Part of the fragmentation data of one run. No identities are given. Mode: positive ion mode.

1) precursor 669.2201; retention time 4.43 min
59.063	13
59.068	8
669.215	100

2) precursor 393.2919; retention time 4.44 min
149.019	28
149.023	28
149.026	17
150.025	28
151.027	22
167.038	17
168.031	17
169.042	17
280.158	17
393.297	100

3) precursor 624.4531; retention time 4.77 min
165.092	17
431.376	22
431.384	28
431.390	22
431.396	17
431.405	17
607.410	22
607.428	22
624.448	61
624.455	100

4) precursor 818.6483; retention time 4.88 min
135.089	5
444.331	5
476.122	5
604.327	5
694.789	5
756.501	5
756.754	5
756.800	10
818.642	100
818.654	78

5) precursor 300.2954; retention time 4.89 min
177.112	16
239.146	10
283.158	10
283.165	42
283.169	69
283.174	79
283.181	100
283.191	26
288.712	5
300.299	16

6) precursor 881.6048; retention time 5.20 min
881.548	21
881.560	41
881.573	54
881.581	100
881.594	83
881.602	79
881.611	83
881.628	58
881.636	21
881.665	16

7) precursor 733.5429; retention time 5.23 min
426.808	4
463.283	4
507.298	4
627.787	4
640.535	4
671.242	4
671.967	4
733.536	100
733.544	68
733.551	64

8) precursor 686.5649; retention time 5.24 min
149.020	4
669.539	7
686.569	100

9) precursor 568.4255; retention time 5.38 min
476.372	6
551.447	13
568.417	100
568.431	60

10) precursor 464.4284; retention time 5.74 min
74.099	14
431.083	14
447.108	24
447.380	14
447.389	24
447.401	71
447.410	57
464.427	57
464.433	100

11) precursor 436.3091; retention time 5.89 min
279.163	5
376.289	10
377.123	5
391.277	10
394.245	5
419.304	5
419.379	8
436.305	100
436.311	77

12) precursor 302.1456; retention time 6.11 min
58.887	3
98.982	3
285.232	5
302.143	100
302.148	58

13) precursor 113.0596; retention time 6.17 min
56.048	16
58.068	16
69.034	16
69.040	33
71.097	16
72.060	16
84.085	16
85.063	16
113.057	67
113.060	100

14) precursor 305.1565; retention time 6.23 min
59.065	3
199.172	6
305.154	78
305.159	100

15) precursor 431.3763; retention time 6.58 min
59.062	5
167.073	11
255.215	5
282.996	5
431.373	78
431.382	100

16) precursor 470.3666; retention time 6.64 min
59.062	5
88.119	5
215.141	5
219.124	5
294.144	5
370.752	5
381.976	5
412.174	5
429.366	10
470.365	100

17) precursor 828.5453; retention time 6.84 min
184.074	5
768.627	5
784.557	5
784.835	5
828.539	72
828.556	100

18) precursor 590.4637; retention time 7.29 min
59.061	5
59.071	5
60.068	5
329.188	5
486.862	5
502.913	5
502.995	5
516.331	5
590.455	80
590.472	100

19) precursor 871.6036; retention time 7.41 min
184.072	5
868.932	5
871.591	100
871.608	66

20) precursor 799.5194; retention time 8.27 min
782.532	37
782.547	59
782.559	100
782.567	48
799.519	29
799.531	25

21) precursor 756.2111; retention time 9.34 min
184.068	100
185.072	50
188.118	50

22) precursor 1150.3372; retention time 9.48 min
758.546	31
758.554	45
758.562	59
758.578	63
785.571	59
785.579	77
785.595	100
785.603	41
1150.336	73
1150.346	73

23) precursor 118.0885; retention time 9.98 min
58.066	4
59.081	9
72.081	9
72.086	14
72.095	4
86.095	18
86.097	45
100.116	9
118.087	100

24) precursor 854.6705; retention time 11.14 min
787.587	30
787.599	47
796.582	20
796.590	41
796.613	90
796.633	83
796.641	69
796.653	34
854.663	100
854.676	66

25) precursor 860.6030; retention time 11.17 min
860.555	67
860.584	77
860.596	73
860.604	100
860.621	72
860.633	84
860.650	80
860.667	69
860.675	76
860.696	51

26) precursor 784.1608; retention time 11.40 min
184.067	100
628.537	65
629.550	65
766.540	65
769.535	65

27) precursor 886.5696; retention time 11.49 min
786.564	20
786.584	29
786.592	49
786.600	69
786.608	59
786.628	25
842.559	20
844.631	15
886.558	100
886.571	80

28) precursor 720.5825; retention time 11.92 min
88.112	2
184.065	2
184.076	4
598.760	2
676.740	2
689.832	2
706.444	2
720.586	100

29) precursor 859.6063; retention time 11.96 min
800.602	13
801.610	20
801.650	20
859.610	100

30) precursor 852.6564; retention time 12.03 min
794.562	17
794.582	59
794.590	62
794.597	100
794.605	72
794.613	83
794.633	24
852.654	90
852.666	89

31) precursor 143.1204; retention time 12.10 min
82.998	22
84.082	33
84.086	22
101.007	17
101.014	11
101.105	28
101.951	11
102.088	11
102.096	17
143.118	100

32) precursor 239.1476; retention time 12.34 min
89.059	16
133.085	12
133.089	16
151.095	8
165.092	8
177.106	8
180.984	8
197.106	8
211.150	4
239.148	100

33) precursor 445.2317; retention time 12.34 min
59.063	16
59.068	12
59.072	12
341.025	12
429.084	20
445.228	65
445.234	100

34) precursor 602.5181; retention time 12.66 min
67.058	3
143.894	3
175.147	3
350.272	3
454.976	3
471.110	3
476.949	3
602.512	58
602.519	100
602.526	82

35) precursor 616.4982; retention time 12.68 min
354.219	2
404.371	2
555.445	2
556.154	2
567.658	2
572.753	2
572.912	2
614.570	4
616.491	100
616.501	66

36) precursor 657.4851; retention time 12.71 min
223.043	3
272.818	3
539.507	7
595.794	3
613.991	7
655.426	7
657.479	98
657.486	100

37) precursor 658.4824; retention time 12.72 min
88.111	5
89.059	5
497.389	9
601.519	14
619.547	9
658.480	100
658.490	100

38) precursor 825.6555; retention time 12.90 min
171.133	7
766.491	14
811.620	14
825.651	85
825.659	100
825.667	85

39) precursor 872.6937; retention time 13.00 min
789.607	30
814.599	31
814.615	61
814.628	100
814.644	39
814.656	30
814.668	35
872.684	71
872.692	75
872.701	53

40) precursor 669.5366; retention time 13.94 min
59.060	3
669.527	51
669.534	100
669.541	52

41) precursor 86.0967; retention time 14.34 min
58.066	4
58.072	12
58.078	4
59.010	4
86.094	100
86.098	60

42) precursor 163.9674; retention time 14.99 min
63.926	5
63.932	11
80.933	5
107.917	11
119.974	5
119.980	11
122.939	28
135.102	11
163.964	83
163.968	100

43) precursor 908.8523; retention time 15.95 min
607.564	6
908.850	82
908.859	100

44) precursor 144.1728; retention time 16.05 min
59.061	9
60.046	9
60.050	14
74.097	9
102.087	14
102.100	14
144.169	48
144.175	100

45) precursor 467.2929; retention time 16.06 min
183.021	16
409.161	16
409.236	16
450.154	16
467.296	100

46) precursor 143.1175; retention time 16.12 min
59.052	8
59.063	15
84.080	38
84.086	23
101.112	38
143.116	92
143.120	100

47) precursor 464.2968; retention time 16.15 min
74.097	28
447.119	100
447.128	66
464.295	77

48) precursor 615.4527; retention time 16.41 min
606.951	10
615.449	100

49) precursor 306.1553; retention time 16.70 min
57.078	8
306.157	100

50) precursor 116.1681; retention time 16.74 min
72.085	5
74.099	100

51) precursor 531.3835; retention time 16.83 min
301.144	11
496.460	11
531.384	100

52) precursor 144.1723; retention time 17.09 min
59.061	16
60.045	21
60.050	10
74.097	10
74.102	10
85.100	10
102.089	16
102.093	26
144.170	53
144.173	100

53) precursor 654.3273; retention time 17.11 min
610.176	16
637.288	45
637.295	50
637.303	72
637.310	50
637.324	28
654.321	77
654.329	100

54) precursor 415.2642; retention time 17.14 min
59.060	20
330.234	39
357.153	39
415.260	100

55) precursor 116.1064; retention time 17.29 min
72.082	5
74.098	100

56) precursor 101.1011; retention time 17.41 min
55.056	30
56.059	15
57.073	15
59.051	39
59.061	30
59.065	47
83.087	23
84.087	15
101.099	85
101.105	100

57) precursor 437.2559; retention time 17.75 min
181.020	9
377.131	19
377.203	9
379.192	9
420.372	9
437.250	48
437.259	100

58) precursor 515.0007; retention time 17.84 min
268.993	16
269.000	30
269.005	19
351.004	11
432.994	16
433.006	25
433.024	11
457.299	25
515.005	100

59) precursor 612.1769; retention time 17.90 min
149.023	4
355.055	9
610.308	4
612.170	100
612.184	81

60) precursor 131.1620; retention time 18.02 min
57.075	5
58.076	5
60.047	5
61.928	5
69.073	5
74.103	5
85.073	5
89.040	10
131.159	53
131.163	100

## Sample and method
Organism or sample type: Homo sapiens
Preparation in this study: Plasma lipid extraction; UPLC (ACQUITY H-Class) coupled to TripleTOF 5600 mass spectrometer.
Material: plasma
Clinical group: cervical intraepithelial neoplasia grade 2/3
Study: Comparable plasma lipid changes in patients with high-grade cervical intraepithelial neoplasia and patients with cervical cancer
